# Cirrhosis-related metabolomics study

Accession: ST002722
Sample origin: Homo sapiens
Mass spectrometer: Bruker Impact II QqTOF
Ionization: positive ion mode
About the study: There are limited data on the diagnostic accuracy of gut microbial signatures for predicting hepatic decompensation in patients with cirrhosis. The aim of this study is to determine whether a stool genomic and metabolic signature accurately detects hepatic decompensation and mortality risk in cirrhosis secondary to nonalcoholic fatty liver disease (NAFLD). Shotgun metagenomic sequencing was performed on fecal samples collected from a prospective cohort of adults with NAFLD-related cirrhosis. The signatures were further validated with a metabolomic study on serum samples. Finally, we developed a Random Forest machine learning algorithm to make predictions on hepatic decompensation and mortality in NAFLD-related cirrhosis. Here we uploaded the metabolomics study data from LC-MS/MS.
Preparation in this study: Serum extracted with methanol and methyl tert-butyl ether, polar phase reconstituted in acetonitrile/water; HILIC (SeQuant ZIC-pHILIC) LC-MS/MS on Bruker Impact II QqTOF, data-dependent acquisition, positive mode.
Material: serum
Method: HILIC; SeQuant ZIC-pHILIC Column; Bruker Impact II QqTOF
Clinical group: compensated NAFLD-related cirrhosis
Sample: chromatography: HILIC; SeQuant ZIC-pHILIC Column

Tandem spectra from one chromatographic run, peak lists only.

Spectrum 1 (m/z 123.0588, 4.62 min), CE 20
strong (>30%): 80.0524 123.0599

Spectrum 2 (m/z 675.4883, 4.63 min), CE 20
strong (>30%): 89.0632 103.0794 133.0900 184.0779

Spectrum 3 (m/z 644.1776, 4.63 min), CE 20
strong (>30%): 89.0631 642.1629
medium (5-30%): 133.0903

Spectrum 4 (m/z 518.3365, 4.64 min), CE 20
strong (>30%): 104.1106 184.0783
medium (5-30%): 86.0997 504.3522

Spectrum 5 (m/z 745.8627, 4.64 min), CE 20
strong (>30%): 89.0629 103.0788 133.0900 147.1064
medium (5-30%): 87.0461 87.0838 101.0633 101.0995 115.1149 117.0961 177.1175 191.1325 496.3447

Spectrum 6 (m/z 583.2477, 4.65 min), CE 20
strong (>30%): 155.0145 295.1142 297.1289 341.3116 524.3785 581.2461
medium (5-30%): 184.0800

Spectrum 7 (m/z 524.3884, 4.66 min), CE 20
strong (>30%): 104.1105 184.0783 522.3635
medium (5-30%): 185.0815

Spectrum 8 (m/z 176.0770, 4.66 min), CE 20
strong (>30%): 130.0693

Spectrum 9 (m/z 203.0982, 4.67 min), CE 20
strong (>30%): 83.0892 125.0997 171.1058

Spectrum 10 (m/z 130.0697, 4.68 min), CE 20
strong (>30%): 130.0692
medium (5-30%): 86.1001 103.0586 105.0489

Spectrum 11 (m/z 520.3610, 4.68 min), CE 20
strong (>30%): 104.1106 184.0783

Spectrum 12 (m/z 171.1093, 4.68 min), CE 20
strong (>30%): 97.1043

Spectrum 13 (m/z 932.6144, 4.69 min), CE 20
strong (>30%): 496.3473
medium (5-30%): 497.3507 498.3511 522.3641 524.3790
weak (<5%): 523.3638 525.3817

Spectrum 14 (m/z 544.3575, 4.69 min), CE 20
strong (>30%): 104.1108 184.0782
medium (5-30%): 185.0813 526.3381
weak (<5%): 105.1131

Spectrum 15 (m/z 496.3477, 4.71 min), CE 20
strong (>30%): 104.1104 184.0781 496.3480
weak (<5%): 185.0815 478.3367

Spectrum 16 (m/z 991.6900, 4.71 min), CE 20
strong (>30%): 991.6861
medium (5-30%): 496.3488
weak (<5%): 104.1099 184.0780 497.3524 498.3541 599.4512 989.6666

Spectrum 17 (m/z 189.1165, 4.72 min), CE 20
strong (>30%): 95.0888

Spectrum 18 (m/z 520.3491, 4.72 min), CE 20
strong (>30%): 104.1106 184.0784
medium (5-30%): 520.3484

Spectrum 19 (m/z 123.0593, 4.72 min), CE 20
strong (>30%): 80.0526 123.0603

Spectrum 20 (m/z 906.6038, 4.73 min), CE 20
strong (>30%): 496.3479
medium (5-30%): 497.3501
weak (<5%): 498.3519

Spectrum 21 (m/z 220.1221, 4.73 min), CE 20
strong (>30%): 79.0572 85.0315 93.0724 107.0526 121.0690 139.0807 149.0649 167.0751 185.0860 203.0985

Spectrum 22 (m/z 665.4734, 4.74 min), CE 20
strong (>30%): 89.0629 103.0786 133.0889

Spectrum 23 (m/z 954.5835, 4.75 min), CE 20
strong (>30%): 496.3472
medium (5-30%): 497.3522 520.3459 522.3636 523.3669 524.3791 544.3492
weak (<5%): 498.3525

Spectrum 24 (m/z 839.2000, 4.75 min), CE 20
strong (>30%): 89.0634 103.0793 133.0903 147.1065 191.1337 496.3453 522.3637 524.3797

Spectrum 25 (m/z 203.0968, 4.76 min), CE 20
strong (>30%): 85.0308 97.1041 125.1003 171.1067 189.1174

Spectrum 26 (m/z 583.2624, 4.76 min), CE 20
strong (>30%): 583.2639
medium (5-30%): 297.1288 581.2477
weak (<5%): 155.0145 295.1124 298.1317 341.3105 524.3813

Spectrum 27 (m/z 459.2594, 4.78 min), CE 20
strong (>30%): 287.2461

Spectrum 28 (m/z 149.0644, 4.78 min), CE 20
strong (>30%): 86.0633

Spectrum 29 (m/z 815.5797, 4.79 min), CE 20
strong (>30%): 89.0631 103.0789 133.0901 496.3485
medium (5-30%): 101.0634 115.1149 147.1059 191.1328 205.1494 497.3503

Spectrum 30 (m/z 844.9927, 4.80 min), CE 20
strong (>30%): 89.0628 131.1089 133.0903 147.1056 393.2477 417.2498 496.3459 524.3836

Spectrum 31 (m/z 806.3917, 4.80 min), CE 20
strong (>30%): 89.0632 103.0783 133.0906 147.1050 496.3457
medium (5-30%): 101.0625 191.1324 497.3480

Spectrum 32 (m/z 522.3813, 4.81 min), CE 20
strong (>30%): 104.1104 184.0782
medium (5-30%): 185.0816 520.3476

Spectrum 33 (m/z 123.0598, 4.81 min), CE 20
strong (>30%): 80.0524 123.0600

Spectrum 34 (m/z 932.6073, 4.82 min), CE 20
strong (>30%): 496.3481 497.3504
medium (5-30%): 498.3536 522.3641 524.3802
weak (<5%): 525.3840

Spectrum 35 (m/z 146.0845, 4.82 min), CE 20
strong (>30%): 84.0839 146.0849

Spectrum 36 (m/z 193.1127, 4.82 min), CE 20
strong (>30%): 95.0884 130.0697

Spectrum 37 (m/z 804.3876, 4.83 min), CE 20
strong (>30%): 89.0626 103.0783 133.0903 147.1066 496.3477 497.3542
medium (5-30%): 73.0314 85.0672 87.0470 87.0838 101.0633 115.1158 177.1165 191.1325

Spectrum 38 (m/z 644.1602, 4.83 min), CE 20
strong (>30%): 642.1641 644.1649
medium (5-30%): 89.0633 133.0886

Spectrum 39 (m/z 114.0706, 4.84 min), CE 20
strong (>30%): 114.0708

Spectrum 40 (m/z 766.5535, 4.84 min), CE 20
strong (>30%): 89.0633 103.0789 133.0901 147.1061
medium (5-30%): 101.0642 101.1001 145.1270 177.1180 191.1335

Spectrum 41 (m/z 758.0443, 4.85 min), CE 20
strong (>30%): 89.0629 103.0792 133.0906 147.1061 184.0774
medium (5-30%): 87.0836 101.0996 145.1276 177.1169 191.1311

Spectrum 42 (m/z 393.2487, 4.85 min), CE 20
strong (>30%): 95.0881 155.0150

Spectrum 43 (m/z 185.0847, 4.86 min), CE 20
strong (>30%): 79.0576 107.0519 121.0694

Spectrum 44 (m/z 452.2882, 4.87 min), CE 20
strong (>30%): 155.0147 263.2418 337.2802 339.2943 417.2473 419.2628
medium (5-30%): 95.0890 98.9869 109.1048 173.0260 245.2328 265.2571 338.2820 340.2962 414.3062 415.3077 418.2515 420.2684 421.2792

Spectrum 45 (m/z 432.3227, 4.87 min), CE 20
strong (>30%): 119.0892 337.2797 414.3073 415.2188 417.2516
medium (5-30%): 135.0854 184.0555

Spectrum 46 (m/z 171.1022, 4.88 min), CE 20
strong (>30%): 97.1051

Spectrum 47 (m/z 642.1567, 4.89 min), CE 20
strong (>30%): 642.1631
medium (5-30%): 89.0625 133.0886

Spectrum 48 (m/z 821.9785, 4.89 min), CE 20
strong (>30%): 87.0477 87.0838 89.0632 103.0787 133.0906 147.1057 177.1165 393.2484 496.3468 524.3799
medium (5-30%): 101.0994

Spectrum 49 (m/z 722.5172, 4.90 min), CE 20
strong (>30%): 89.0628 103.0783 133.0903 147.1064
medium (5-30%): 73.0676 85.0687 87.0839 101.0993 177.1167 191.1319

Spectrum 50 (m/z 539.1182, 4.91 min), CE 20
strong (>30%): 539.1193
medium (5-30%): 104.1103 184.0780

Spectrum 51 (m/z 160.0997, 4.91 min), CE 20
strong (>30%): 100.0790
